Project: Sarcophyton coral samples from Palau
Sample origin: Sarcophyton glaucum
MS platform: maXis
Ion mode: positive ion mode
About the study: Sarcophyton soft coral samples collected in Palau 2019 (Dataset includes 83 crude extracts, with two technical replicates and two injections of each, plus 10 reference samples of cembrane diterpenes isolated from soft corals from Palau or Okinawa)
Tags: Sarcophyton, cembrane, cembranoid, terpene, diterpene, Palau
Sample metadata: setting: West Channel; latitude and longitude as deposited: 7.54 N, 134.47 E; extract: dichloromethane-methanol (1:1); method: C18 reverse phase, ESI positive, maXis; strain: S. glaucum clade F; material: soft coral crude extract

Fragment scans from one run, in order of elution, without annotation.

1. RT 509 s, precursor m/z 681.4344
[113.0674,12]; [169.0812,12]; [297.1742,12]; [299.1839,14]; [315.1787,18]; [329.2039,20]; [339.1832,13]; [369.1950,252]; [370.2035,62]; [387.2076,38]; [399.2025,20]; [400.2093,16]; [429.2209,96]; [430.2248,52]; [621.4113,68]; [622.4155,28]; [623.4249,20]; [678.4127,17]; [679.4252,17]; [679.4706,15]; [679.5568,13]; [681.4343,999]

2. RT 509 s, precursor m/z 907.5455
[104.0757,27]; [184.0525,8]; [207.9789,15]; [313.2600,19]; [314.2630,8]; [347.0846,13]; [390.0300,8]; [538.5189,18]; [587.5435,17]; [627.2335,13]; [651.3014,45]; [652.3157,18]; [659.3601,83]; [660.3702,29]; [745.4835,13]; [767.4694,11]; [768.5911,10]; [851.5545,40]; [904.5778,13]; [904.6733,9]; [905.6742,8]; [907.5447,999]

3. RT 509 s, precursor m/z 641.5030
[81.0349,58]; [95.0528,61]; [109.0705,81]; [123.0885,46]; [243.1936,65]; [260.2231,340]; [261.2260,117]; [262.2383,97]; [264.2564,50]; [280.2533,53]; [334.2998,178]; [335.3016,65]; [498.4644,717]; [499.4661,281]; [500.4770,206]; [501.4814,67]; [502.4924,78]; [516.4744,999]; [517.4779,346]; [518.4893,238]; [520.5024,52]; [639.3983,59]

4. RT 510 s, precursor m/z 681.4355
[119.0571,23]; [151.0516,19]; [157.0789,19]; [197.0584,18]; [337.1624,20]; [339.1794,37]; [353.1876,19]; [355.1841,49]; [369.1953,143]; [370.1992,40]; [387.2012,24]; [399.2072,230]; [400.2093,26]; [403.1030,27]; [429.2185,84]; [430.2187,23]; [621.4046,29]; [623.4243,22]; [678.4305,36]; [678.5741,18]; [679.4528,37]; [681.4352,999]

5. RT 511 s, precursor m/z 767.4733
[146.9561,10]; [184.0523,264]; [185.0541,10]; [215.1602,11]; [241.1784,13]; [307.2112,10]; [321.3076,10]; [333.2298,11]; [339.1811,13]; [491.2567,170]; [492.2613,36]; [517.2753,126]; [518.2768,40]; [519.2832,10]; [564.5397,10]; [625.4266,10]; [707.5085,14]; [709.5161,42]; [710.5102,14]; [764.6223,10]; [765.5164,17]; [767.4735,999]

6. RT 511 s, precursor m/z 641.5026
[95.0544,83]; [123.0890,98]; [243.1937,65]; [256.2459,83]; [260.2236,430]; [261.2283,90]; [262.2385,174]; [264.2551,79]; [280.2512,138]; [334.3007,267]; [335.3009,88]; [355.1802,76]; [498.4651,756]; [499.4658,396]; [500.4796,262]; [501.4814,79]; [502.4951,125]; [516.4755,999]; [517.4780,360]; [518.4872,359]; [519.4937,71]; [520.5061,108]

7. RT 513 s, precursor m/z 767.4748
[146.9555,64]; [184.0520,999]; [185.0546,55]; [491.2607,88]; [517.2731,58]; [563.5413,76]; [679.4258,57]; [709.5151,215]; [710.5234,95]; [764.5569,32]; [765.4731,30]; [765.5191,40]; [767.4722,435]

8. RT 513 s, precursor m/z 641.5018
[95.0540,88]; [109.0715,90]; [123.0892,59]; [243.1931,89]; [256.2500,68]; [260.2225,307]; [262.2378,249]; [264.2582,116]; [280.2484,140]; [334.3006,196]; [355.1814,76]; [498.4636,738]; [499.4691,202]; [500.4785,349]; [501.4821,101]; [502.4971,145]; [516.4745,999]; [517.4795,275]; [518.4896,322]; [519.4909,100]; [520.5056,185]; [639.3953,155]

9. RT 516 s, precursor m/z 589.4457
[169.0787,371]; [171.0945,205]; [185.0749,222]; [185.1109,278]; [187.0913,376]; [189.1057,184]; [195.0966,386]; [197.0768,308]; [203.1240,170]; [213.1087,710]; [214.1127,181]; [231.1198,497]; [237.1486,185]; [253.1447,195]; [269.1757,191]; [279.1598,286]; [297.1708,806]; [298.1770,175]; [315.1838,999]; [316.1894,291]; [333.1961,349]; [587.5473,733]

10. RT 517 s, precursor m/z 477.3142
[137.0659,62]; [153.0311,141]; [165.0676,999]; [166.0714,107]; [177.0661,50]; [186.8706,30]; [223.0806,30]; [365.1851,113]; [417.3651,50]; [475.2639,49]; [475.3033,60]; [475.3462,33]; [475.4057,131]; [477.3171,446]

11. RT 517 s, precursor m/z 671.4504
[195.0974,8]; [262.2379,24]; [308.2849,9]; [315.1836,17]; [337.1699,11]; [355.1784,243]; [356.1822,55]; [357.1867,9]; [373.1909,35]; [415.2032,82]; [416.2051,23]; [528.5117,33]; [529.5195,12]; [546.5208,32]; [547.5237,12]; [611.4269,139]; [612.4298,58]; [613.4301,12]; [671.4495,999]

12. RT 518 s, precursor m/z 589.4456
[127.0486,187]; [137.0694,199]; [169.0775,414]; [171.0941,290]; [185.1108,206]; [187.0911,337]; [189.1068,200]; [191.0861,224]; [195.0963,380]; [197.0759,284]; [213.1083,930]; [215.0889,184]; [231.1213,534]; [253.1436,204]; [269.1745,159]; [279.1603,320]; [297.1718,794]; [298.1763,231]; [315.1843,999]; [316.1867,223]; [333.1961,299]; [587.5468,509]

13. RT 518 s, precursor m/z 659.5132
[126.0033,39]; [245.2118,48]; [262.2388,800]; [263.2424,121]; [274.2389,54]; [278.2349,44]; [292.2501,71]; [296.2466,168]; [297.2491,45]; [341.1964,42]; [350.2979,59]; [355.1803,37]; [486.4617,86]; [498.4630,65]; [516.4755,754]; [517.4781,320]; [518.4814,56]; [534.4858,999]; [535.4880,394]; [536.4907,67]; [641.5007,37]

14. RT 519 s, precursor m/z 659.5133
[126.0040,33]; [245.2110,62]; [262.2386,740]; [263.2406,141]; [274.2396,43]; [278.2345,54]; [292.2516,44]; [296.2460,206]; [297.2493,48]; [350.2964,80]; [355.1815,36]; [486.4633,88]; [487.4654,40]; [498.4665,53]; [516.4750,902]; [517.4768,343]; [518.4794,55]; [534.4854,999]; [535.4890,381]; [536.4913,77]; [641.5057,35]

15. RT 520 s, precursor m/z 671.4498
[262.2373,30]; [308.2827,11]; [337.1644,10]; [355.1797,139]; [356.1847,32]; [357.1870,15]; [369.1973,11]; [373.1908,38]; [374.1938,10]; [415.2034,55]; [416.2086,10]; [528.5143,30]; [529.5154,28]; [546.5233,51]; [547.5270,23]; [548.5306,14]; [611.4272,181]; [612.4343,91]; [613.4352,14]; [668.5659,9]; [669.4235,22]; [671.4503,999]

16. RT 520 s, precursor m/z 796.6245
[184.0520,999]; [185.0549,59]; [477.3129,37]; [517.2734,69]; [793.4886,232]; [794.4912,128]; [796.6241,90]

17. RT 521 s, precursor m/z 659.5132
[126.0033,56]; [245.2107,63]; [262.2382,729]; [263.2416,148]; [274.2403,37]; [278.2343,60]; [292.2516,59]; [296.2453,193]; [297.2469,44]; [350.2966,65]; [486.4641,98]; [487.4666,32]; [498.4643,80]; [499.4694,33]; [516.4744,822]; [517.4776,351]; [518.4810,56]; [534.4858,999]; [535.4899,347]; [536.4937,90]; [657.4308,43]

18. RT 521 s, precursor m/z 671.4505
[262.2393,24]; [308.2847,10]; [315.1825,15]; [337.1636,10]; [355.1796,217]; [356.1840,41]; [357.1879,11]; [369.1921,12]; [373.1910,35]; [374.1916,12]; [415.2034,59]; [416.2036,14]; [528.5096,30]; [529.5146,9]; [546.5226,42]; [547.5222,16]; [548.5381,11]; [611.4274,174]; [612.4320,72]; [613.4405,14]; [669.4329,9]; [671.4501,999]

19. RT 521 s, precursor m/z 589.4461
[137.0711,202]; [147.0567,155]; [169.0785,318]; [171.0937,203]; [185.0764,141]; [185.1109,251]; [187.0913,202]; [189.1056,150]; [191.0861,189]; [195.0961,423]; [197.0773,337]; [213.1092,654]; [214.1093,152]; [231.1204,588]; [253.1445,179]; [279.1599,318]; [297.1728,715]; [298.1761,145]; [315.1837,999]; [316.1885,243]; [333.1977,220]; [587.5473,844]

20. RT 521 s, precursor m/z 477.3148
[107.0189,27]; [125.0300,90]; [135.0169,86]; [137.0344,26]; [153.0299,512]; [154.0342,63]; [165.0674,257]; [171.0429,343]; [172.0478,43]; [189.0547,41]; [253.0527,35]; [254.0561,38]; [305.1618,66]; [306.1617,29]; [339.1837,27]; [365.1840,256]; [366.1844,59]; [417.2899,122]; [418.2954,61]; [475.3163,38]; [475.3623,35]; [477.3140,999]

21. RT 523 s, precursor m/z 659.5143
[126.0028,32]; [245.2112,68]; [262.2384,742]; [263.2419,162]; [274.2398,42]; [278.2373,43]; [290.2365,31]; [292.2509,65]; [296.2463,185]; [297.2509,39]; [350.2908,60]; [369.1936,101]; [429.2186,40]; [486.4624,85]; [498.4666,65]; [516.4750,839]; [517.4785,370]; [518.4799,63]; [534.4860,999]; [535.4888,407]; [536.4927,74]; [657.4344,406]

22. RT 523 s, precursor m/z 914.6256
[179.1569,254]; [257.2110,999]; [258.2155,175]; [274.2393,357]; [275.2240,423]; [280.2504,779]; [292.2525,155]; [376.3124,311]; [377.3167,139]; [394.3244,559]; [536.4804,270]; [554.4939,776]; [555.4946,343]; [556.5019,150]; [572.5027,880]; [573.5056,405]; [734.5598,262]; [735.5615,153]; [896.6177,281]; [897.6166,167]; [910.7197,238]; [911.7234,314]

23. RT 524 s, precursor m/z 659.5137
[126.0037,44]; [245.2100,64]; [262.2394,712]; [263.2411,161]; [272.2452,38]; [278.2351,35]; [292.2522,51]; [296.2463,176]; [297.2516,35]; [350.2962,65]; [369.1975,51]; [486.4634,75]; [498.4615,78]; [516.4755,839]; [517.4793,316]; [518.4832,41]; [534.4849,999]; [535.4882,412]; [536.4963,73]; [657.4339,227]

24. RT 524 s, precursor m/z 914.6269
[179.1578,240]; [257.2114,999]; [258.2145,180]; [274.2395,363]; [275.2245,334]; [280.2501,683]; [376.3128,393]; [394.3239,639]; [395.3271,136]; [536.4800,308]; [554.4919,949]; [555.4946,320]; [556.5052,233]; [572.5026,842]; [573.5057,404]; [734.5584,284]; [735.5599,177]; [896.6144,216]; [897.6152,175]; [910.7161,220]; [911.7227,269]; [912.7256,148]

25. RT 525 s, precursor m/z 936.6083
[83.0531,8]; [184.0528,7]; [257.0515,8]; [347.0838,7]; [404.1941,7]; [500.4848,11]; [518.4891,21]; [519.4951,7]; [566.5470,17]; [567.5544,21]; [679.5815,7]; [681.5829,16]; [767.4855,11]; [768.5818,8]; [793.4907,22]; [794.4825,20]; [879.5975,14]; [933.5751,9]; [934.5792,8]; [934.6375,7]; [934.7785,10]; [936.6068,999]

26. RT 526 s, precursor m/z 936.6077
[324.9997,46]; [341.2931,71]; [353.1488,52]; [424.2170,49]; [500.4804,65]; [503.2434,46]; [504.3224,49]; [518.4941,205]; [519.4953,65]; [566.5521,93]; [567.5345,63]; [661.2289,58]; [681.5793,226]; [768.5859,86]; [796.6133,60]; [873.5416,47]; [874.6353,61]; [879.5926,119]; [933.5997,59]; [933.6765,59]; [934.5733,59]; [936.6097,999]

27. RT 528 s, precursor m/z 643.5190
[95.0536,53]; [107.0567,55]; [256.2501,80]; [262.2383,686]; [263.2413,170]; [264.2540,191]; [280.2493,269]; [325.2013,56]; [334.2971,44]; [339.1840,48]; [500.4790,965]; [501.4823,312]; [502.4912,277]; [516.4717,85]; [518.4911,999]; [519.4952,427]; [520.5065,220]; [521.5075,57]; [522.5222,85]; [640.5127,162]; [641.4312,100]; [641.5240,100]

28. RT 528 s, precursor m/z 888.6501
[104.0761,593]; [184.0523,274]; [185.0551,40]; [207.9770,97]; [313.2656,109]; [375.2826,76]; [482.3565,266]; [483.3609,116]; [492.3730,47]; [510.3887,261]; [511.3921,81]; [520.4985,46]; [544.3180,55]; [572.3430,75]; [684.6115,60]; [701.6093,110]; [702.6139,67]; [818.6096,43]; [870.6398,87]; [885.7083,69]; [886.6313,77]; [888.6506,999]

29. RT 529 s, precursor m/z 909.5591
[104.0761,12]; [132.0744,9]; [184.0550,8]; [313.2587,5]; [314.2650,7]; [653.3120,19]; [654.3176,7]; [659.3641,64]; [660.3671,16]; [747.5117,8]; [768.5891,7]; [851.5576,22]; [852.5552,9]; [909.5601,999]

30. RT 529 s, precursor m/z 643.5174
[109.0706,57]; [256.2495,55]; [262.2388,821]; [263.2413,162]; [264.2524,102]; [280.2503,303]; [334.3002,79]; [341.1982,58]; [500.4784,999]; [501.4810,344]; [502.4935,152]; [503.4953,67]; [516.4719,74]; [518.4891,836]; [519.4938,358]; [520.5058,208]; [521.5056,65]; [522.5212,64]; [625.5076,58]; [640.5176,157]; [641.4314,90]; [641.5065,63]

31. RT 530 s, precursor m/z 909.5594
[104.0757,18]; [207.9796,5]; [307.2136,5]; [313.2620,13]; [497.3050,5]; [653.3135,28]; [654.3200,11]; [659.3622,70]; [660.3630,12]; [661.3779,5]; [747.5068,12]; [748.5051,7]; [851.5646,10]; [852.5613,5]; [909.5600,999]

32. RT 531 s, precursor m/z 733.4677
[119.0588,19]; [137.1064,19]; [149.1089,23]; [184.0519,231]; [203.1625,31]; [285.1935,38]; [321.3042,105]; [322.3072,32]; [325.2604,46]; [339.2771,30]; [361.2641,84]; [369.1954,193]; [370.1943,24]; [387.2041,35]; [429.2191,101]; [430.2225,37]; [432.3179,19]; [613.5524,34]; [673.4377,42]; [674.4525,27]; [731.4432,17]; [733.4669,999]

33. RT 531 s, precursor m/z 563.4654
[79.0209,92]; [121.0710,125]; [135.0900,207]; [145.0753,111]; [147.0905,162]; [149.1076,179]; [184.8668,98]; [187.1261,94]; [205.1764,91]; [215.1605,328]; [233.1725,241]; [239.2218,100]; [282.2640,195]; [299.2955,90]; [307.2147,352]; [309.3131,94]; [310.2985,311]; [313.2605,999]; [314.2692,222]; [327.3241,120]; [560.5146,99]; [561.4083,115]

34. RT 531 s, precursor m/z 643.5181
[109.0711,31]; [133.0762,43]; [256.2461,33]; [262.2382,581]; [263.2428,131]; [264.2558,93]; [280.2497,213]; [334.3032,43]; [339.1833,32]; [500.4782,999]; [501.4839,340]; [502.4878,184]; [503.4943,41]; [518.4886,886]; [519.4925,413]; [520.5016,189]; [522.5248,60]; [625.5078,42]; [626.5056,38]; [640.5144,91]; [641.4482,54]; [641.5164,43]

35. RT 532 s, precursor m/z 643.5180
[81.0353,32]; [95.0529,50]; [126.0038,41]; [133.0732,33]; [147.0925,34]; [256.2500,38]; [262.2386,736]; [263.2411,126]; [264.2540,79]; [280.2499,272]; [281.2550,56]; [500.4800,895]; [501.4829,306]; [502.4870,109]; [518.4897,999]; [519.4925,356]; [520.5002,125]; [522.5173,35]; [625.5089,32]; [640.5142,47]

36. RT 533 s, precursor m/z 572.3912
[119.0584,16]; [147.0925,18]; [174.1063,17]; [175.0871,15]; [202.1022,68]; [220.1165,51]; [248.1129,180]; [249.1180,45]; [266.1251,103]; [267.1306,26]; [288.1063,28]; [317.1591,19]; [348.1362,23]; [400.2402,73]; [401.2450,31]; [460.2626,180]; [461.2648,75]; [512.3696,127]; [513.3715,74]; [514.3843,17]; [569.4204,15]; [572.3911,999]

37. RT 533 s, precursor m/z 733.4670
[119.0579,71]; [175.1268,88]; [182.0352,82]; [184.0525,999]; [185.0540,59]; [211.1497,51]; [285.1942,198]; [286.1961,49]; [307.2861,82]; [321.3042,463]; [322.3079,139]; [325.2610,112]; [339.2805,100]; [352.3129,93]; [361.2687,236]; [369.1954,142]; [376.2878,48]; [428.3696,72]; [429.2196,68]; [613.5398,51]; [730.6051,67]; [733.4673,672]

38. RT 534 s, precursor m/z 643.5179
[95.0530,32]; [245.2118,33]; [256.2498,37]; [262.2380,697]; [263.2418,160]; [280.2500,239]; [281.2542,41]; [334.3001,49]; [500.4793,999]; [501.4826,371]; [502.4867,75]; [518.4901,999]; [519.4930,383]; [520.4979,83]; [625.5067,35]

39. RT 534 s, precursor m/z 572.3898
[184.8659,66]; [202.1044,59]; [220.1181,67]; [247.0885,34]; [248.1127,150]; [249.1174,63]; [266.1233,180]; [287.1471,46]; [288.1095,63]; [289.1669,75]; [317.1602,52]; [400.2372,248]; [401.2496,35]; [460.2592,214]; [461.2731,48]; [512.3702,117]; [513.3675,38]; [531.2421,103]; [569.3772,50]; [569.4135,45]; [569.4470,36]; [572.3915,999]

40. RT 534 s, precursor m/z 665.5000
[129.9752,131]; [147.9886,816]; [203.0874,31]; [282.2676,29]; [300.2790,65]; [329.1058,36]; [357.1013,27]; [407.2277,26]; [538.5168,354]; [539.5190,133]; [540.4736,828]; [541.4757,323]; [542.4823,39]; [558.4832,853]; [559.4883,302]; [560.4953,77]; [665.4993,999]

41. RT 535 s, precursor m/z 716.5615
[184.0519,999]; [185.0561,72]; [325.2640,153]; [326.2689,36]; [713.4761,110]; [714.4837,61]; [716.5516,66]

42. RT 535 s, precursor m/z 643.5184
[95.0531,36]; [245.2109,38]; [256.2494,40]; [262.2383,703]; [263.2415,142]; [280.2504,247]; [281.2535,52]; [334.2997,46]; [500.4794,999]; [501.4832,387]; [502.4868,70]; [518.4905,971]; [519.4935,371]; [520.4977,70]; [625.5057,38]

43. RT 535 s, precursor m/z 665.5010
[101.9397,30]; [129.9760,165]; [147.9882,810]; [282.2652,48]; [300.2773,80]; [329.1009,58]; [357.1002,52]; [389.1286,40]; [500.4765,30]; [538.5181,278]; [539.5193,108]; [540.4736,912]; [541.4754,331]; [542.4805,74]; [558.4844,965]; [559.4890,410]; [560.4914,73]; [647.4894,38]; [665.5005,999]

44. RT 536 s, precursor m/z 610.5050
[84.9941,72]; [85.0670,30]; [95.0520,91]; [109.0706,95]; [151.1232,65]; [165.1398,41]; [175.1248,46]; [193.1391,130]; [239.2221,33]; [257.2311,30]; [295.1781,343]; [325.1708,30]; [353.1678,39]; [354.2501,32]; [355.1751,63]; [357.1966,33]; [581.4186,73]; [582.4237,29]; [592.6071,28]; [608.4249,29]; [608.6680,73]; [610.5038,999]

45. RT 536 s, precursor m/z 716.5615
[184.0520,999]; [185.0539,34]; [325.2614,112]; [326.2676,45]; [713.4774,209]; [714.4807,146]; [716.5574,55]

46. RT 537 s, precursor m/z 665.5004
[129.9758,119]; [147.9883,891]; [282.2671,31]; [300.2783,60]; [500.4777,34]; [538.5194,278]; [539.5192,113]; [540.4728,878]; [541.4759,345]; [542.4735,44]; [558.4839,999]; [559.4874,314]; [560.4915,73]; [665.5003,999]

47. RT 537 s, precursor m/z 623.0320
[125.9630,41]; [262.2387,274]; [289.9314,43]; [290.9134,40]; [329.9451,51]; [331.9429,107]; [351.9500,79]; [393.9646,146]; [395.9588,41]; [413.9695,91]; [415.9668,90]; [455.9839,198]; [457.9821,73]; [475.9939,166]; [477.9862,304]; [500.4801,120]; [501.4853,42]; [540.0038,894]; [541.0099,79]; [558.0157,294]; [623.0329,999]

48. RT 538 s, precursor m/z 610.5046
[81.0347,23]; [84.9942,74]; [85.9998,31]; [95.0538,91]; [109.0701,62]; [133.0732,36]; [149.1099,24]; [151.1256,50]; [165.1416,50]; [175.1252,42]; [176.1271,23]; [193.1396,143]; [239.2258,28]; [257.2325,46]; [282.2706,36]; [295.1780,414]; [296.1826,90]; [355.1777,60]; [593.6099,31]; [607.4178,40]; [608.6735,87]; [610.5032,999]

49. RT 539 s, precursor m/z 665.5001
[101.9395,42]; [129.9754,166]; [147.9883,809]; [300.2783,70]; [538.5164,274]; [539.5206,110]; [540.4726,832]; [541.4755,348]; [542.4835,44]; [558.4849,862]; [559.4877,359]; [560.4921,47]; [665.4999,999]

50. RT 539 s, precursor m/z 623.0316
[262.2382,257]; [289.9312,56]; [291.9299,45]; [331.9431,99]; [351.9497,78]; [353.9469,75]; [373.9571,45]; [393.9629,243]; [395.9573,52]; [413.9704,116]; [415.9668,116]; [455.9821,142]; [457.9817,69]; [475.9899,216]; [477.9858,318]; [500.4808,71]; [540.0038,853]; [541.0076,97]; [558.0156,291]; [623.0329,999]

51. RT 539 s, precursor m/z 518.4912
[79.0194,55]; [81.0358,81]; [91.0194,65]; [93.0373,44]; [95.0531,106]; [97.0687,46]; [105.0402,37]; [119.0560,41]; [133.0739,48]; [139.0507,34]; [262.2388,152]; [263.2422,40]; [280.2505,384]; [281.2536,48]; [332.2850,37]; [334.3029,74]; [335.3048,38]; [405.2337,34]; [500.4789,999]; [501.4846,377]; [502.4874,65]; [518.4902,392]

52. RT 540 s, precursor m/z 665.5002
[129.9757,195]; [147.9879,903]; [300.2788,62]; [538.5179,315]; [539.5240,87]; [540.4736,834]; [541.4773,344]; [542.4781,82]; [558.4839,999]; [559.4871,390]; [560.4904,82]; [665.4998,984]

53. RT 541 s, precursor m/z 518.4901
[69.0335,34]; [81.0362,38]; [83.0512,72]; [91.0218,36]; [95.0535,83]; [105.0389,77]; [109.0697,33]; [119.0565,46]; [133.0750,41]; [161.1129,43]; [262.2382,368]; [263.2418,63]; [280.2505,499]; [281.2508,103]; [334.2975,47]; [349.1909,39]; [500.4804,999]; [501.4832,411]; [502.4887,57]; [515.3632,30]; [518.4935,377]

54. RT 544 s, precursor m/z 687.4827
[121.0699,7]; [151.9608,28]; [169.9733,69]; [184.0535,12]; [355.1676,8]; [356.1799,11]; [369.1918,9]; [371.2111,92]; [372.2163,28]; [373.2187,8]; [431.2348,110]; [432.2427,27]; [500.4764,9]; [518.4883,7]; [578.5113,11]; [627.4617,80]; [628.4612,35]; [669.4739,10]; [684.4717,8]; [685.4431,22]; [685.5246,12]; [687.4816,999]

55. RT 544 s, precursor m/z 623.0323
[262.2372,112]; [289.9292,74]; [290.9141,40]; [329.9486,45]; [331.9439,116]; [351.9492,70]; [393.9658,175]; [413.9720,106]; [415.9678,108]; [455.9826,148]; [457.9782,48]; [475.9906,189]; [477.9844,310]; [500.4788,61]; [540.0038,775]; [541.0056,86]; [558.0148,278]; [623.0311,999]

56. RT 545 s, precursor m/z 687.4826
[147.0929,19]; [147.9891,12]; [151.9609,24]; [169.9722,109]; [341.1963,14]; [355.1779,19]; [369.2349,10]; [371.2137,40]; [431.2327,50]; [438.2964,11]; [518.4851,21]; [560.4959,25]; [561.5035,16]; [566.5548,18]; [578.5086,15]; [627.4614,42]; [628.4565,31]; [684.4659,19]; [684.5804,17]; [685.4457,50]; [685.5282,42]; [687.4835,999]

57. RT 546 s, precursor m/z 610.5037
[84.9944,242]; [95.0521,43]; [109.0708,39]; [151.1223,57]; [157.0248,50]; [165.1401,63]; [175.1254,55]; [193.1381,160]; [203.0845,41]; [257.2330,118]; [295.1782,419]; [296.1820,88]; [296.3141,38]; [297.1955,175]; [309.2294,56]; [333.1973,39]; [337.1685,47]; [353.1663,44]; [592.6060,51]; [607.4176,48]; [608.6698,102]; [610.5042,999]

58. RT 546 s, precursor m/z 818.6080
[104.0765,230]; [132.0751,62]; [146.9566,323]; [184.0518,365]; [185.0540,60]; [283.0070,95]; [556.4678,181]; [557.4686,90]; [613.5587,130]; [614.5580,62]; [635.5387,369]; [636.5427,132]; [687.4787,83]; [759.5326,999]; [760.5370,479]; [761.5465,174]; [798.5923,271]; [799.5940,147]; [800.6001,48]; [816.5009,114]; [816.6028,949]; [818.6057,997]

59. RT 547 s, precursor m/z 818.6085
[86.0627,107]; [104.0758,190]; [132.0756,92]; [146.9568,374]; [184.0516,395]; [283.0068,74]; [556.4686,234]; [557.4746,93]; [613.5544,127]; [635.5394,345]; [636.5417,151]; [637.5427,67]; [687.4832,89]; [759.5319,999]; [760.5383,621]; [761.5436,187]; [798.5953,300]; [799.5952,149]; [800.5948,57]; [816.5044,133]; [816.6014,823]; [818.6078,881]

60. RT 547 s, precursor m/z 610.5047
[84.9941,442]; [95.0533,109]; [109.0709,184]; [121.0731,68]; [123.0869,65]; [144.0753,107]; [151.1248,106]; [165.1399,57]; [177.1434,121]; [193.1388,132]; [195.1541,131]; [257.2342,65]; [295.1776,729]; [296.1841,122]; [297.1942,433]; [298.1973,57]; [333.1915,54]; [355.1789,153]; [356.2707,58]; [517.2570,121]; [608.6687,105]; [610.5020,999]

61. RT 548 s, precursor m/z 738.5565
[95.0531,140]; [182.0347,215]; [184.0523,171]; [243.1940,529]; [260.2235,999]; [261.2250,336]; [278.2344,358]; [280.2500,854]; [281.2538,213]; [361.2640,333]; [376.3130,344]; [394.3216,287]; [494.4686,185]; [510.4648,246]; [522.4664,359]; [523.4703,178]; [540.4761,539]; [558.4879,523]; [559.4887,167]; [613.5577,324]; [614.5590,155]; [720.5411,190]

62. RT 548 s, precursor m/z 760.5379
[184.0522,458]; [185.0554,30]; [346.2586,16]; [507.1672,18]; [598.4819,29]; [729.4008,28]; [757.5206,18]; [757.5681,29]; [758.5527,23]; [760.5352,999]

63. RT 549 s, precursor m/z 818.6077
[86.0626,68]; [104.0757,139]; [132.0736,90]; [146.9565,248]; [184.0528,395]; [283.0044,64]; [556.4686,115]; [557.4807,68]; [613.5548,125]; [614.5560,51]; [635.5369,299]; [636.5441,155]; [637.5456,50]; [687.4777,61]; [759.5326,999]; [760.5372,637]; [761.5347,145]; [798.5912,283]; [799.5950,147]; [816.5065,104]; [816.6042,710]; [818.6082,881]
